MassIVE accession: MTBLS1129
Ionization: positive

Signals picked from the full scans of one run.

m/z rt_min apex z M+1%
120.080 2.52 7.8e3 - -
255.942 2.52 1.4e4 - -
585.370 2.52 1.1e4 - -
407.219 2.52 9.8e3 1 20
364.187 2.52 5.6e3 - -
535.883 2.53 9.2e3 3 85
388.685 2.53 5.4e3 - -
490.210 2.53 5.1e3 3 91
765.368 2.53 4.6e4 2 79
523.234 2.53 4.4e4 3 65
517.908 2.53 9.6e3 3 95
402.162 2.53 7.7e3 - -
402.416 2.53 6.2e3 - -
488.283 2.53 5.7e3 - -
392.673 2.54 3.2e4 2 43
295.129 2.54 1.2e4 - -
397.539 2.54 8.4e3 - -
784.348 2.54 7.3e3 2 82
518.574 2.54 6.1e3 - -
409.521 2.54 5.8e3 3 60
396.870 2.54 3.9e4 1 6
397.210 2.54 2.7e4 - -
392.932 2.54 2.6e4 - -
594.803 2.54 1.0e4 2 64
195.087 2.54 5.5e3 - -
130.158 2.55 1.0e4 - -
560.254 2.55 6.5e3 3 90
820.896 2.55 5.6e3 2 81
231.904 2.55 5.5e3 - -
257.975 2.56 5.7e3 - -
327.201 2.56 4.5e4 1 14
344.227 2.56 3.2e4 - -
481.221 2.56 9.5e3 2 48
365.154 2.56 7.6e3 - -
118.122 2.57 5.9e3 - -
519.250 2.57 5.2e3 - -
547.759 2.57 1.7e4 2 56
378.160 2.57 7.2e3 3 51
653.328 2.57 6.4e3 1 37
463.907 2.58 1.1e4 3 72
218.151 2.58 7.1e3 - -
358.200 2.58 1.2e4 - -
372.219 2.58 5.7e3 2 48
491.750 2.58 5.7e3 2 52
472.288 2.58 5.6e3 2 54
401.835 2.59 5.7e3 - -
526.048 2.59 5.3e3 2 82
246.170 2.59 2.5e4 - -
583.280 2.59 1.8e4 2 66
272.936 2.59 7.0e3 - -
770.738 2.60 2.6e4 3 72
679.356 2.60 1.3e4 - -
578.182 2.60 1.1e4 2 49
660.490 2.60 9.6e3 - -
660.775 2.60 3.4e4 - -
660.921 2.60 3.1e4 - -
660.628 2.60 2.8e4 - -
621.572 2.60 2.7e4 - -
770.568 2.60 2.7e4 2 69
661.059 2.60 2.3e4 - -
679.069 2.60 2.0e4 - -
834.414 2.60 1.7e4 3 75
578.303 2.60 1.6e4 - -
578.431 2.60 1.5e4 - -
661.206 2.60 1.4e4 - -
771.234 2.60 1.2e4 - -
578.556 2.60 1.1e4 - -
792.414 2.60 1.1e4 - -
770.398 2.60 1.1e4 1 65
715.646 2.60 1.0e4 - -
924.680 2.60 9.0e3 - -
621.827 2.60 8.8e3 - -
715.224 2.60 8.7e3 - -
661.343 2.60 8.1e3 - -
924.877 2.60 7.9e3 - -
924.475 2.60 7.7e3 - -
777.061 2.60 6.2e3 3 83
594.187 2.60 5.4e3 2 50
993.105 2.60 5.2e3 - -
710.362 2.61 5.7e4 - -
827.924 2.61 5.5e4 3 144
828.422 2.61 5.5e4 - -
621.450 2.61 3.2e4 - -
709.653 2.61 3.1e4 - -
621.195 2.61 2.5e4 2 58
827.756 2.61 2.0e4 1 84
993.505 2.61 1.9e4 1 14
993.702 2.61 1.9e4 - -
679.213 2.61 1.7e4 - -
678.929 2.61 1.6e4 - -
792.078 2.61 1.6e4 - -
993.301 2.61 1.5e4 1 33
792.239 2.61 1.4e4 - -
715.355 2.61 1.3e4 - -
993.904 2.61 1.3e4 - -
834.250 2.61 1.2e4 3 132
715.213 2.61 1.1e4 - -
782.576 2.61 1.0e4 - -
621.072 2.61 9.8e3 - -
671.063 2.61 9.3e3 - -
994.107 2.61 8.4e3 - -
679.496 2.61 8.2e3 - -
670.781 2.61 8.0e3 - -
594.313 2.61 7.6e3 - -
782.411 2.61 6.9e3 3 121
671.210 2.61 6.8e3 - -
715.793 2.61 6.6e3 - -
671.776 2.61 6.6e3 - -
456.232 2.61 6.6e3 2 48
452.726 2.61 6.2e3 - -
782.906 2.61 6.0e3 - -
749.393 2.61 5.9e3 - -
642.333 2.61 5.5e3 - -
621.318 2.61 2.7e4 - -
448.188 2.61 2.1e4 3 57
715.497 2.61 1.1e4 - -
207.149 2.61 1.1e4 - -
670.923 2.61 1.0e4 - -
791.905 2.61 9.2e3 3 145
642.481 2.61 6.5e3 - -
594.438 2.61 6.3e3 - -
452.731 2.61 5.6e3 2 69
642.622 2.61 5.3e3 - -
745.416 2.62 9.9e3 - -
403.893 2.62 9.2e3 - -
442.591 2.62 8.5e3 3 62
605.825 2.62 6.2e3 - -
516.776 2.62 5.7e3 - -
456.845 2.63 5.8e3 - -
574.495 2.63 5.4e3 - -
383.897 2.63 1.3e4 3 70
575.340 2.63 7.4e3 2 66
592.934 2.63 5.3e3 - -
790.242 2.63 5.2e3 3 81
310.200 2.64 7.6e3 - -
677.350 2.64 6.4e3 - -
733.845 2.64 5.9e3 2 72
677.789 2.64 5.5e3 - -
246.167 2.64 1.1e4 - -
677.492 2.64 7.0e3 - -
483.940 2.64 6.9e3 - -
363.206 2.64 6.9e3 - -
725.398 2.64 6.7e3 2 84
236.999 2.64 5.4e3 - -
363.454 2.64 5.2e3 - -
246.170 2.65 1.1e4 - -
388.254 2.66 5.1e4 1 16
371.227 2.66 2.7e4 1 17
350.115 2.66 1.5e4 1 15
593.911 2.66 1.2e4 - -
594.107 2.66 1.0e4 - -
593.705 2.66 7.7e3 1 23
519.764 2.66 7.0e3 - -
273.955 2.66 6.5e3 - -
409.181 2.66 6.2e3 - -
325.191 2.67 2.9e4 1 22
594.310 2.67 7.9e3 - -
706.233 2.67 5.2e3 - -
667.091 2.67 8.9e3 - -
666.842 2.67 6.1e3 2 105
687.318 2.68 1.1e4 2 76
699.350 2.68 5.2e3 - -
417.449 2.69 2.2e4 1 9
417.703 2.69 1.8e4 - -
556.265 2.69 1.4e4 3 82
814.917 2.69 1.4e4 2 88
272.186 2.69 1.2e4 - -
417.956 2.69 1.1e4 - -
377.145 2.69 8.5e3 - -
537.947 2.69 6.7e3 3 51
617.360 2.69 2.8e4 1 30
215.125 2.69 9.6e3 - -
328.159 2.69 6.2e3 - -
672.345 2.69 5.9e3 2 73
291.144 2.70 4.4e4 1 13
758.976 2.70 6.0e4 - -
777.884 2.70 4.7e4 2 50
777.632 2.70 2.9e4 2 143
541.286 2.70 2.6e4 2 57
147.091 2.70 1.4e4 1 11
766.563 2.70 1.3e4 - -
766.767 2.70 9.6e3 - -
947.959 2.70 9.1e3 - -
787.368 2.70 8.2e3 - -
220.063 2.70 6.1e3 - -
330.200 2.70 5.3e3 - -
787.117 2.70 5.2e3 2 120
758.775 2.71 5.0e4 1 14
759.170 2.71 4.6e4 - -
759.374 2.71 3.0e4 - -
948.462 2.71 2.7e4 1 12
948.210 2.71 2.3e4 2 90
758.573 2.71 2.1e4 1 62
948.964 2.71 1.3e4 - -
766.359 2.71 1.1e4 - -
766.758 2.71 9.5e3 - -
766.960 2.71 7.0e3 - -
957.949 2.71 6.2e3 - -
437.867 2.71 5.6e3 3 76
749.374 2.72 7.6e3 2 57
516.308 2.72 1.1e4 2 56
511.757 2.72 8.3e3 2 31
511.512 2.72 8.1e3 2 66
573.303 2.72 6.4e3 2 60
486.582 2.72 6.0e3 - -
749.124 2.72 5.6e3 2 126
681.670 2.72 5.2e3 3 92
578.804 2.73 5.8e3 2 66
491.931 2.73 1.3e4 3 73
394.873 2.73 1.2e4 3 65
623.302 2.73 5.5e3 - -
737.390 2.73 5.4e3 2 64
282.171 2.74 2.8e4 1 17
447.563 2.74 8.8e3 3 75
232.927 2.74 7.0e3 - -
118.122 2.74 6.0e3 - -
478.240 2.74 1.8e4 2 52
478.490 2.74 1.6e4 - -
254.115 2.74 1.5e4 1 11
413.884 2.74 1.3e4 3 65
478.735 2.74 9.4e3 - -
400.585 2.74 6.8e3 - -
556.295 2.74 5.5e3 3 90
538.530 2.75 1.7e4 2 74
637.649 2.75 6.6e3 3 78
538.784 2.75 1.9e4 - -
415.254 2.75 1.6e4 - -
263.138 2.75 1.5e4 - -
278.116 2.75 1.4e4 - -
300.198 2.75 1.1e4 2 42
539.282 2.75 5.8e3 - -
431.030 2.75 5.7e3 - -
599.389 2.76 2.4e4 1 34
343.538 2.76 9.0e3 3 73
384.869 2.76 5.3e3 3 60
525.865 2.76 9.3e3 - -
343.129 2.76 9.2e3 - -
526.065 2.76 8.7e3 - -
525.669 2.76 7.1e3 - -
416.199 2.77 8.5e3 - -
526.270 2.77 6.3e3 - -
544.626 2.78 6.4e3 3 83
218.148 2.78 6.3e3 - -
663.881 2.78 6.2e3 2 93
793.441 2.78 6.1e3 1 48
356.685 2.78 5.4e3 2 43
248.220 2.78 2.2e4 - -
442.927 2.78 1.7e4 - -
272.933 2.78 8.0e3 - -
255.945 2.79 1.3e4 - -
442.922 2.79 1.3e4 - -
443.263 2.80 1.3e4 1 14
118.122 2.80 6.0e3 - -
245.135 2.80 5.1e3 - -
462.255 2.80 1.5e4 - -
501.289 2.80 1.1e4 2 57
609.301 2.80 6.7e3 1 51
609.292 2.81 7.2e3 - -
232.927 2.81 6.3e3 - -
472.775 2.81 6.0e3 2 62
273.951 2.82 5.6e3 - -
578.309 2.82 2.4e4 3 98
434.229 2.82 1.4e4 - -
433.981 2.82 1.3e4 2 56
429.479 2.82 7.2e3 2 54
429.728 2.82 7.2e3 - -
236.999 2.82 5.7e3 - -
521.780 2.83 6.5e3 2 67
255.942 2.83 1.3e4 - -
459.280 2.83 1.0e4 - -
481.261 2.84 4.3e4 1 19
498.943 2.84 1.2e4 - -
459.275 2.84 7.9e3 - -
307.483 2.85 8.4e3 - -
272.933 2.85 7.8e3 - -
594.613 2.86 8.0e3 3 83
433.939 2.86 8.0e3 - -
847.894 2.86 5.7e3 2 82
565.606 2.87 5.1e4 3 95
255.945 2.87 1.3e4 - -
434.194 2.87 9.2e3 - -
554.265 2.87 8.1e3 3 94
578.250 2.87 5.7e3 3 94
469.750 2.87 3.0e4 - -
469.501 2.87 2.9e4 2 57
536.582 2.87 1.4e4 3 82
625.666 2.87 1.3e4 3 103
501.603 2.87 8.3e3 - -
470.254 2.87 7.3e3 - -
394.198 2.87 6.8e3 - -
393.955 2.88 2.4e4 - -
402.686 2.88 1.8e4 - -
402.940 2.88 1.6e4 - -
785.389 2.88 1.6e4 2 84
469.998 2.88 1.5e4 - -
474.909 2.88 1.4e4 3 96
403.193 2.88 7.5e3 - -
539.779 2.88 5.4e3 2 51
360.187 2.89 7.7e3 - -
516.309 2.89 6.2e3 - -
462.743 2.91 7.0e3 2 51
520.333 2.91 5.0e4 - -
525.286 2.91 3.2e4 1 19
255.942 2.91 1.3e4 - -
272.936 2.91 8.2e3 - -
503.303 2.91 5.3e3 1 35
177.951 2.92 6.1e3 - -
583.801 2.92 6.9e3 2 51
591.787 2.92 5.8e3 2 58
572.814 2.93 1.4e4 2 53
471.259 2.93 1.2e4 - -
471.010 2.93 8.8e3 2 59
394.857 2.93 7.5e3 - -
304.213 2.93 5.2e3 - -
532.952 2.93 9.1e3 3 50
564.317 2.94 2.0e4 2 63
400.243 2.95 4.2e4 3 66
599.849 2.95 3.5e4 2 67
610.846 2.95 2.2e4 2 60
514.803 2.95 1.8e4 2 59
412.883 2.95 9.1e3 3 57
621.833 2.95 7.5e3 2 67
448.214 2.95 3.9e4 3 69
671.810 2.95 1.0e4 2 82
460.859 2.95 6.3e3 - -
434.220 2.95 6.1e3 - -
273.955 2.95 5.6e3 - -
433.973 2.95 5.3e3 2 63
571.330 2.96 5.3e3 2 61
529.398 2.97 1.4e4 - -
265.203 2.97 8.6e3 - -
564.359 2.97 3.7e4 1 23
569.312 2.97 2.3e4 - -
276.126 2.98 1.1e4 - -
441.181 2.98 4.4e4 1 19
377.182 2.98 1.1e4 - -
611.969 2.99 2.4e4 3 118
459.981 2.99 1.2e4 - -
468.970 2.99 9.4e3 - -
463.163 2.99 9.1e3 - -
468.712 2.99 8.7e3 2 54
437.252 3.00 9.0e3 - -
183.184 3.00 8.0e3 - -
436.755 3.00 6.9e3 - -
257.975 3.01 5.2e3 - -
279.094 3.02 5.3e4 - -
198.940 3.02 2.1e4 - -
318.879 3.02 1.4e4 - -
188.918 3.02 1.3e4 - -
120.080 3.02 1.1e4 - -
231.907 3.02 9.3e3 - -
273.955 3.02 8.7e3 - -
100.112 3.02 7.6e3 - -
259.990 3.02 6.2e3 - -
255.945 3.03 1.5e4 - -
783.854 3.03 1.3e4 2 73
535.557 3.03 5.9e3 3 87
218.148 3.03 5.8e3 - -
608.384 3.04 2.4e4 - -
553.951 3.04 1.2e4 3 90
646.847 3.05 6.6e3 2 70
520.269 3.06 2.9e4 3 76
779.893 3.06 6.3e3 1 35
258.212 3.06 3.5e4 2 40
540.045 3.06 7.0e3 2 34
515.419 3.07 2.0e4 1 33
689.112 3.07 8.6e3 - -
539.789 3.07 6.9e3 2 77
689.314 3.07 6.1e3 - -
689.512 3.07 6.0e3 - -
515.424 3.08 1.7e4 1 39
721.345 3.08 7.6e3 2 77
558.276 3.08 5.6e3 3 93
481.234 3.08 2.6e4 3 82
268.190 3.08 1.5e4 - -
505.769 3.08 5.8e3 - -
177.951 3.08 5.6e3 - -
491.940 3.08 5.5e3 - -
491.260 3.09 6.7e3 3 70
627.326 3.09 5.9e3 3 110
652.411 3.09 1.7e4 1 22
556.990 3.09 1.6e4 3 100
736.878 3.09 5.5e3 1 30
657.359 3.10 8.8e3 1 36
674.905 3.10 5.6e3 - -
539.298 3.10 1.0e4 3 97
590.817 3.11 1.1e4 - -
726.341 3.11 2.9e4 2 79
243.206 3.11 1.5e4 1 15
497.212 3.11 1.1e4 3 76
651.329 3.11 6.7e3 - -
651.655 3.11 6.0e3 3 61
451.220 3.12 6.8e3 - -
326.826 3.12 1.2e4 3 61
489.733 3.12 8.6e3 2 52
506.519 3.12 7.4e3 - -
506.265 3.12 6.1e3 2 77
422.551 3.12 5.4e3 - -
345.125 3.13 7.4e3 1 24
273.166 3.14 1.6e4 - -
